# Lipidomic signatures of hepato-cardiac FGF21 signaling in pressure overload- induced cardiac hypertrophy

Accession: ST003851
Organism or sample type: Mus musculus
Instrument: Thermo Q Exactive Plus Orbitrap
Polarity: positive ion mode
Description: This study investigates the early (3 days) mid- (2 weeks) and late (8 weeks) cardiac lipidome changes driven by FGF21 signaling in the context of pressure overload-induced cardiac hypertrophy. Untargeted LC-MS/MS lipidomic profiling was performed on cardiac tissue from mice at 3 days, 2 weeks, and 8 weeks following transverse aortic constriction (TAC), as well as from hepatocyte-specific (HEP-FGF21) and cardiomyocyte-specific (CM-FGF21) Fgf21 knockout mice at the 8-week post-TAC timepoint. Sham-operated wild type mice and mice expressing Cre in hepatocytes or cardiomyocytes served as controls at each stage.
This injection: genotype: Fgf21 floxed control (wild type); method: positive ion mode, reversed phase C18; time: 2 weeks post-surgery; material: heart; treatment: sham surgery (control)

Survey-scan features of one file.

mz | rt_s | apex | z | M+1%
874.571 | 611 | 1.0e5 | - | -
775.589 | 613 | 2.0e6 | - | -
1488.097 | 613 | 1.7e6 | 1 | 88
894.669 | 613 | 6.6e5 | 1 | 56
845.673 | 613 | 3.6e5 | 1 | 41
603.534 | 614 | 1.2e6 | 1 | 37
797.652 | 614 | 7.7e5 | 1 | 50
888.646 | 614 | 3.0e5 | 1 | 70
758.546 | 614 | 1.5e5 | - | -
860.616 | 614 | 1.0e5 | - | -
870.647 | 614 | 9.8e4 | - | -
1464.133 | 614 | 8.0e4 | 1 | 97
765.526 | 614 | 7.9e4 | - | -
184.073 | 616 | 1.9e6 | - | -
526.292 | 616 | 1.3e6 | 1 | 23
508.282 | 616 | 1.1e6 | 1 | 28
831.659 | 616 | 3.9e5 | 1 | 35
891.694 | 616 | 1.7e5 | 1 | 47
710.572 | 616 | 1.7e5 | 1 | 45
852.637 | 616 | 1.5e5 | - | -
194.262 | 616 | 1.5e5 | - | -
759.534 | 616 | 1.4e5 | - | -
775.850 | 616 | 1.1e5 | - | -
493.840 | 616 | 8.7e4 | - | -
584.474 | 616 | 8.1e4 | - | -
863.662 | 618 | 1.6e6 | 1 | 58
635.540 | 618 | 1.5e6 | 1 | 52
877.678 | 618 | 9.9e5 | 1 | 62
1496.140 | 618 | 3.2e5 | - | -
392.292 | 618 | 3.2e5 | 1 | 20
385.273 | 618 | 2.8e5 | - | -
877.657 | 618 | 1.4e5 | 1 | 44
386.276 | 618 | 1.3e5 | - | -
638.571 | 618 | 1.1e5 | - | -
198.569 | 618 | 1.1e5 | - | -
857.656 | 618 | 9.6e4 | - | -
929.693 | 618 | 8.5e4 | - | -
526.283 | 618 | 8.3e4 | - | -
803.627 | 618 | 8.1e4 | - | -
764.616 | 619 | 1.7e5 | - | -
